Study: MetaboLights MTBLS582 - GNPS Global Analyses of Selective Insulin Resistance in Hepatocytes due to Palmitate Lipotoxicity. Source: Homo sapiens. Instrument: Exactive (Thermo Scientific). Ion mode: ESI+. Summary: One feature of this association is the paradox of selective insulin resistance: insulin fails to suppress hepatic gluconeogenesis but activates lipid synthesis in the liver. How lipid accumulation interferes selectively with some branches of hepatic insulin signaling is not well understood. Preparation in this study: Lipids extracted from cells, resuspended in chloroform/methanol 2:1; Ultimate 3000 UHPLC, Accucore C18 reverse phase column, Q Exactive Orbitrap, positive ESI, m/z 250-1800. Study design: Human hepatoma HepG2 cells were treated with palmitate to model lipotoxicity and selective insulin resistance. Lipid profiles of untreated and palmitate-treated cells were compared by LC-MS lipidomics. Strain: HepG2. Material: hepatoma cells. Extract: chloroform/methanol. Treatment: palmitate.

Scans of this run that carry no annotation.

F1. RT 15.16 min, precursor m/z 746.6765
86.097 113
139.015 121
184.073 66
198.089 999

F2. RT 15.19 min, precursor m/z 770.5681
86.097 267
120.966 116
139.015 149
146.982 34
162.955 106
184.073 836
198.089 999
222.014 325
226.952 139
629.540 65

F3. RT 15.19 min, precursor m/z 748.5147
86.097 130
87.100 25
139.015 136
184.073 120
198.089 999
199.092 287
200.093 103
549.487 56

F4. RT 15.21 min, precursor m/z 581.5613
281.295 284
282.279 999
299.305 261
307.310 249
308.294 905
325.321 267
563.552 111

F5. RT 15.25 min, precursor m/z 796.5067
86.097 140
120.966 27
139.015 128
146.982 59
184.073 90
198.089 999
222.014 72
545.450 32
669.443 25
728.514 21

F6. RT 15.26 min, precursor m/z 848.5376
81.071 46
83.086 50
86.097 390
109.101 45
146.982 999
198.089 342
575.504 264
597.485 945
721.476 494
780.551 389

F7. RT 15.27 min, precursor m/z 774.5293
86.097 126
102.055 26
139.015 142
184.073 118
198.089 999
199.092 212
200.093 62
575.503 66

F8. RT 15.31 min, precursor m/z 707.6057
86.097 78
125.000 51
184.073 999
185.077 156
707.606 182

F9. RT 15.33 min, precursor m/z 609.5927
200.952 35
307.310 281
308.294 980
309.297 41
309.327 295
310.310 999
325.321 277
327.337 296
591.582 101

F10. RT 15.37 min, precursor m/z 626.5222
81.071 21
93.070 20
95.086 23
307.310 341
308.290 819
309.298 999
325.321 365
326.324 393
590.570 322

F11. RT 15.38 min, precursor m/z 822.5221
86.097 293
95.086 32
139.015 127
146.982 569
184.073 51
198.089 999
549.487 190
571.469 436
695.461 273
754.534 227

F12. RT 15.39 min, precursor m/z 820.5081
86.097 358
120.966 284
139.016 141
146.982 405
184.073 478
195.036 207
198.089 999
222.014 771
569.453 417
693.443 189

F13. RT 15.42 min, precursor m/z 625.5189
307.310 371
308.294 999
325.321 396
589.566 168

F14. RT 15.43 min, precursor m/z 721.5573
86.097 135
139.016 107
184.073 420
185.076 67
198.089 999
199.092 204

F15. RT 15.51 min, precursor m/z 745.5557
86.097 139
125.000 44
139.015 45
184.073 999
185.077 133
198.089 375
604.538 37

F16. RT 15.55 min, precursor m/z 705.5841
86.097 92
125.000 45
184.073 999
185.077 145
186.077 33
705.589 100

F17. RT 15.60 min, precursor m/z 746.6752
86.097 117
139.015 118
184.073 91
198.089 999

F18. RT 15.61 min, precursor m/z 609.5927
307.310 261
308.294 963
309.297 30
309.326 284
310.310 999
325.321 268
327.337 258
591.581 107

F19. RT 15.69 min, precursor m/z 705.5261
86.097 92
125.000 49
184.073 999
185.077 157
186.077 39

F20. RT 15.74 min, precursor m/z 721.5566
86.097 194
125.000 22
139.015 105
184.073 755
185.077 149
186.077 58
198.089 999
199.092 161

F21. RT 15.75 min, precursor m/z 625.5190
307.310 369
308.294 999
325.321 403
589.566 168

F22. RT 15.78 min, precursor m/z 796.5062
86.097 156
139.015 113
146.982 122
184.073 141
198.089 999
222.014 46
523.468 43
545.452 59
669.444 40
728.516 39

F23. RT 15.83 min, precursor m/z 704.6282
86.097 86
125.000 52
184.073 999
185.077 108
386.332 23
704.635 143

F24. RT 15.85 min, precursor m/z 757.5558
86.097 112
125.000 51
146.982 82
184.073 999
185.077 124
574.485 34

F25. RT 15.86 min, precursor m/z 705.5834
86.097 85
125.000 61
184.073 999
185.077 161
186.078 60
705.586 125

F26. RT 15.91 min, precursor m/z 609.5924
200.952 21
307.310 285
308.294 999
309.298 28
309.327 301
310.310 921
325.321 302
327.337 293
591.580 110

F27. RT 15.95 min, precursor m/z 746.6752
86.097 119
139.015 118
184.073 181
198.089 999

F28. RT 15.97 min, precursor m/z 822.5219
86.097 368
95.086 49
139.016 51
146.982 999
184.073 86
198.089 354
549.488 314
571.469 779
695.461 488
754.536 408

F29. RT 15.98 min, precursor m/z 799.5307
86.097 110
139.015 130
184.073 81
198.089 999
199.092 159
327.289 40
328.293 32
614.523 43

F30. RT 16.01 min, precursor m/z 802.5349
86.097 160
134.982 420
146.982 109
178.024 252
184.073 999
198.089 432
199.092 124
603.529 45
619.469 198
647.502 391

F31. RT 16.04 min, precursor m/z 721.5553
86.097 153
125.000 48
139.015 112
184.073 999
185.077 193
186.078 78
198.089 879
199.093 164

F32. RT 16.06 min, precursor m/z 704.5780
86.097 83
125.000 51
184.073 999
185.077 123

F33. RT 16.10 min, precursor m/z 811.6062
86.097 104
124.999 54
146.982 35
184.073 999
185.077 146
186.078 41
198.089 33

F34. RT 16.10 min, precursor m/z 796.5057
86.097 213
139.015 135
146.982 238
184.073 286
185.077 34
198.089 999
523.474 63
545.453 102
669.444 89
728.520 71

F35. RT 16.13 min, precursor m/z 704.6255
86.097 92
125.000 54
184.073 999
185.077 132
386.332 22
704.635 121

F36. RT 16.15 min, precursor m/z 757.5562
86.097 117
125.000 55
146.982 132
184.073 999
185.077 116
552.505 28
574.485 43
698.479 22

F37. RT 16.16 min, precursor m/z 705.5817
86.097 86
125.000 47
184.073 999
185.077 160
186.078 56

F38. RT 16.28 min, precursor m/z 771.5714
86.097 134
92.105 24
125.000 49
162.955 56
184.073 999
185.077 126
198.089 63
226.951 20

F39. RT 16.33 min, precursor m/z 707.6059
86.097 84
125.000 47
184.073 999
185.077 154
707.605 130

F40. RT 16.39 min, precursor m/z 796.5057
86.097 286
139.015 128
146.982 449
184.073 473
185.077 69
198.089 999
523.473 121
545.453 262
669.445 169
728.521 132

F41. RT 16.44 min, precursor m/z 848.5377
81.071 43
86.097 367
95.086 63
139.016 54
146.982 999
198.089 349
575.503 270
597.485 883
721.476 515
780.550 384

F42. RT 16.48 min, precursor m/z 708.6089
86.097 104
125.000 46
184.073 999
185.077 273
186.078 130
708.609 969

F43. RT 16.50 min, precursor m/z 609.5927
307.310 277
308.294 971
309.326 279
310.310 999
325.321 293
327.337 276
591.581 105

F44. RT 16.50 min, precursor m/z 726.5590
86.097 204
118.123 20
134.982 30
146.982 301
503.499 48
542.488 127
543.494 999
571.467 20
667.375 22
667.485 403

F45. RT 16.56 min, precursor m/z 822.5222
86.097 321
95.086 45
146.982 999
184.073 90
198.089 126
439.222 43
549.487 332
571.469 786
695.461 487
754.535 425

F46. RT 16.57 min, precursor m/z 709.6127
86.097 36
100.113 9
125.000 10
184.073 295
185.077 120
186.078 102
381.383 21
409.416 11
673.661 21
709.612 999

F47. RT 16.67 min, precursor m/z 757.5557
86.097 129
125.000 52
146.982 123
184.073 999
185.077 106
552.506 38
574.486 49

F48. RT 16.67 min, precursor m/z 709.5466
86.097 119
125.000 61
184.073 999
185.077 392
186.078 338
187.081 68
673.658 30

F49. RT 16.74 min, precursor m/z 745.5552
81.070 45
86.097 115
92.105 48
95.086 39
184.073 999
185.077 104
198.088 84
386.342 47
387.344 52
604.536 214

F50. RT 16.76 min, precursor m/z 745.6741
86.097 137
125.000 62
139.015 53
162.956 36
184.073 999
185.077 102
198.089 469
386.341 41
387.345 51
604.538 171

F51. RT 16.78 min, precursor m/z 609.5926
307.310 265
308.294 979
309.326 267
310.310 999
325.321 278
327.337 275
591.581 102

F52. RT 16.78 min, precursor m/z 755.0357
81.071 46
86.097 277
95.086 43
146.982 999
549.488 206
550.491 113
571.469 402
572.472 190
695.460 111
696.463 77

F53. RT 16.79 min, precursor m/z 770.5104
86.097 150
125.000 37
146.981 41
162.955 110
184.073 999
198.089 24
629.546 53
711.437 37

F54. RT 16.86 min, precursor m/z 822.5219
81.071 35
86.097 318
95.086 47
146.982 999
184.073 61
198.088 54
549.487 333
571.469 747
695.462 497
754.535 399

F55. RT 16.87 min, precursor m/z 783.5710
86.097 129
125.000 48
146.982 93
184.073 999
185.077 134
578.522 24
600.500 51

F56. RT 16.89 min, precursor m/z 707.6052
86.097 84
125.000 50
184.073 999
185.077 153
707.606 297

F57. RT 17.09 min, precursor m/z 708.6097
86.097 74
125.000 36
184.073 825
185.077 225
186.078 108
708.609 999

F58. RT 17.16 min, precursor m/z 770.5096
86.097 242
125.000 38
146.982 60
162.956 197
184.073 999
341.305 33
629.547 87
711.431 42

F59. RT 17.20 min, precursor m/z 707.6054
86.097 82
125.000 50
184.073 999
185.077 141
707.606 535

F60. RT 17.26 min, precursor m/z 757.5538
86.097 185
125.000 36
146.982 407
184.073 999
185.076 37
552.504 117
573.479 43
574.486 170
698.478 58
757.551 32

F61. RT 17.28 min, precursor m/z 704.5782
86.097 83
125.000 54
184.073 999
185.077 136
386.331 23

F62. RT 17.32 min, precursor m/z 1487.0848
86.097 362
146.982 999
549.484 269
550.490 119
571.469 560
572.474 365
695.461 355
696.461 119
754.532 285
755.533 298

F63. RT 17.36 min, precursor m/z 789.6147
81.071 26
86.097 84
125.000 59
184.073 999
185.077 189
186.077 71
198.089 48
604.540 109
648.504 38

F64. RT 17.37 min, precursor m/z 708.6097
86.097 39
87.100 12
125.000 28
184.073 487
185.077 135
186.077 58
308.296 11
310.310 12
708.609 999

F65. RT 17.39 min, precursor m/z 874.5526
81.071 38
83.086 44
86.097 315
95.086 38
129.055 93
146.982 982
601.519 230
623.500 999
747.491 496
806.564 367

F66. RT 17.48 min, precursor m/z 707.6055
86.097 72
125.000 43
184.073 888
185.077 140
707.605 999

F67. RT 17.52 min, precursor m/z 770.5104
86.097 191
95.086 40
125.000 34
146.982 98
162.956 154
184.073 999
222.013 39
236.029 35
629.542 60
711.432 39

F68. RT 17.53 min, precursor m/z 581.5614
281.295 302
282.279 999
299.305 312
307.310 320
308.294 983
325.321 287
563.551 98

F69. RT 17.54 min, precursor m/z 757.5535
86.097 179
95.086 30
124.999 48
146.982 397
147.985 37
184.073 999
552.506 97
573.478 33
574.485 157
698.474 54

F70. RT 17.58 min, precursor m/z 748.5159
86.097 105
139.015 110
184.073 50
198.089 999

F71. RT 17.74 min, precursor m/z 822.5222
86.097 301
95.086 43
109.101 34
146.982 999
184.073 203
439.221 49
549.487 297
571.470 809
695.461 537
754.534 392

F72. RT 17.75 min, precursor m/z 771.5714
86.097 104
125.000 71
146.982 28
184.073 999
185.077 135

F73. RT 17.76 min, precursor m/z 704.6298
86.097 71
89.060 48
125.000 58
184.073 999
185.077 111
385.329 80
386.332 74
387.336 48
402.357 38
704.635 467

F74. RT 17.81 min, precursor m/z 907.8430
83.086 32
111.044 90
129.055 31
147.065 33
211.133 34
307.310 492
308.295 999
325.321 404
589.565 309
630.548 80

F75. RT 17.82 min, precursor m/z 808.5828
86.097 165
125.000 64
146.982 285
184.073 999
236.029 28
603.534 61
625.514 173
749.505 44
808.578 22

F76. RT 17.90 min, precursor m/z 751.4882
92.104 50
176.992 264
184.074 56
198.089 251
199.092 116
200.094 54
339.287 117
413.206 999
441.237 861
568.504 50

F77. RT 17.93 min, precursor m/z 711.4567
81.071 26
83.086 22
95.086 32
97.102 20
109.102 30
121.101 26
155.011 21
176.992 999
535.472 199
557.451 141

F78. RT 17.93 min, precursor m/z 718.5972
81.071 27
83.086 31
86.097 87
95.086 41
125.000 45
184.073 999
185.077 110
577.515 219

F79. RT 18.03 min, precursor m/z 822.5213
83.086 36
86.097 403
95.086 37
146.982 999
184.073 610
198.089 86
549.487 353
571.468 948
695.460 462
754.534 385

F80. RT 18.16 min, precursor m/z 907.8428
111.044 81
129.054 72
146.982 29
147.065 26
211.133 27
229.142 29
307.310 422
308.295 999
325.321 433
589.568 334

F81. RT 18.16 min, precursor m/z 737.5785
86.097 118
87.100 25
125.000 48
184.073 999
185.077 336
186.078 280
187.081 61

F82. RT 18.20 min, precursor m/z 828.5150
81.070 22
95.086 24
134.982 581
184.073 21
198.089 173
206.019 999
598.487 41
623.500 53
645.484 172
760.489 117

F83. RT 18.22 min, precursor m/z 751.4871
176.992 286
184.073 54
198.089 124
199.092 47
200.093 54
311.259 49
339.288 49
413.205 959
441.177 34
441.237 999

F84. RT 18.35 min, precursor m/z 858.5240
86.097 39
102.056 31
124.037 27
129.055 27
134.982 446
146.982 174
184.073 35
236.029 999
645.483 113
675.526 36

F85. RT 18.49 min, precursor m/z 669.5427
105.071 130
281.999 31
283.263 234
284.266 257
308.294 47
311.292 273
312.297 245
386.334 50
387.345 38
669.539 999

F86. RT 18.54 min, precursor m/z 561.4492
90.977 247
111.878 150
220.935 676
247.237 134
288.921 999
357.148 245
534.845 157

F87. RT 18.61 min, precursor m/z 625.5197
307.310 356
308.294 999
325.321 395
589.566 163

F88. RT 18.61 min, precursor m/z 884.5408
102.056 28
109.101 22
111.044 39
124.037 56
134.982 512
146.982 23
211.132 28
236.029 999
649.519 26
671.501 142

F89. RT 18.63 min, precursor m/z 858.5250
86.097 75
124.037 30
134.982 542
146.981 145
184.073 23
211.132 23
236.029 999
517.385 23
645.487 114
675.526 66

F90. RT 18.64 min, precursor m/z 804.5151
116.968 115
134.982 622
178.024 60
184.074 122
195.035 102
198.089 111
206.019 999
574.490 55
621.486 111
649.523 102

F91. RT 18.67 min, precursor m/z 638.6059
100.112 64
283.263 999
310.309 60
311.293 955
336.326 67
337.328 90
356.370 51
382.385 65
620.616 85
638.607 216

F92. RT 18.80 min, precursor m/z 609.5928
307.310 297
308.294 999
309.326 301
310.310 967
325.321 276
327.336 280
355.069 25
591.581 99

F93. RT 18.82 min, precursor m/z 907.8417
102.055 30
111.044 61
129.055 58
146.981 47
307.311 370
308.294 999
325.321 376
333.080 55
589.566 272
649.518 32

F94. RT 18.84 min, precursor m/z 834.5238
86.097 115
124.037 27
125.000 60
134.982 316
146.982 55
184.073 999
236.029 637
599.497 24
621.486 69
651.525 62

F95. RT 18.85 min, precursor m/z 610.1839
307.310 289
308.293 927
309.296 241
309.326 238
310.309 999
311.313 277
325.321 289
327.336 274
328.340 93
355.069 115

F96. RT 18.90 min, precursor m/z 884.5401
111.044 38
124.037 76
134.982 505
146.982 44
236.029 999
649.516 34
671.501 121

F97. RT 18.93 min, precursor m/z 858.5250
86.097 23
102.055 29
124.037 51
134.982 546
146.982 57
236.029 999
623.504 33
645.484 142
675.527 45
757.476 22

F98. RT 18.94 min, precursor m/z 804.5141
116.968 61
134.982 558
184.073 78
195.036 84
198.088 115
206.019 999
313.274 60
574.488 43
621.487 115
649.507 25

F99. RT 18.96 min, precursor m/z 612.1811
91.058 999
167.055 432
239.095 618
285.008 566
287.007 412
309.295 579
310.300 498
311.313 613
355.069 589
357.067 952

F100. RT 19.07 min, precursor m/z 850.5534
83.086 35
86.097 273
95.086 39
109.101 37
146.982 999
467.253 37
577.519 314
599.500 770
723.492 510
782.566 443
